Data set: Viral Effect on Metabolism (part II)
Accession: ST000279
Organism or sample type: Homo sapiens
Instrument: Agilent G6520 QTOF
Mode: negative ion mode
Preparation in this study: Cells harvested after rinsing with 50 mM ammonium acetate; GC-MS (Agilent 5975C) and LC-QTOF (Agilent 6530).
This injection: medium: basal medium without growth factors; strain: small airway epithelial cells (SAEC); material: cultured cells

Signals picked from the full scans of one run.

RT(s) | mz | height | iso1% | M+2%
1120 | 448.272 | 1.1e3 | - | -
1121 | 440.037 | 2.6e3 | - | -
1121 | 853.050 | 2.1e3 | 30 | -
1121 | 463.020 | 1.9e3 | - | -
1122 | 503.997 | 3.7e3 | 23 | 14
1122 | 307.077 | 1.4e3 | - | -
1122 | 436.055 | 1.0e3 | - | -
1123 | 485.961 | 3.4e3 | 14 | 23
1123 | 469.984 | 2.7e3 | - | -
1123 | 408.010 | 1.9e3 | - | -
1123 | 463.292 | 1.5e3 | - | -
1123 | 875.029 | 1.1e3 | - | -
1123 | 541.948 | 1.0e3 | - | -
1124 | 158.926 | 2.0e3 | - | -
1124 | 156.949 | 1.9e3 | - | -
1124 | 134.046 | 1.2e3 | - | -
1125 | 525.975 | 1.5e3 | - | -
1127 | 310.902 | 1.0e3 | - | -
1129 | 281.248 | 2.6e3 | - | -
1129 | 253.216 | 2.4e3 | - | -
1129 | 337.234 | 2.2e3 | - | -
1129 | 227.200 | 2.2e3 | - | -
1129 | 311.168 | 2.0e3 | - | -
1129 | 939.999 | 2.0e3 | - | -
1129 | 691.976 | 1.9e3 | - | -
1129 | 241.216 | 1.9e3 | - | -
1129 | 325.185 | 1.6e3 | - | -
1129 | 269.246 | 1.5e3 | - | -
1129 | 419.265 | 1.3e3 | - | -
1129 | 827.985 | 1.1e3 | - | -
1130 | 156.946 | 2.0e3 | - | -
1130 | 475.299 | 1.4e3 | - | -
1132 | 176.933 | 1.1e3 | - | -
1133 | 461.286 | 1.8e3 | - | -
1133 | 419.275 | 1.2e3 | - | -
1133 | 253.068 | 1.2e3 | - | -
1134 | 235.181 | 1.2e3 | - | -
1134 | 192.070 | 1.1e3 | - | -
1135 | 448.271 | 1.3e3 | - | -
1135 | 347.210 | 1.2e3 | 31 | -
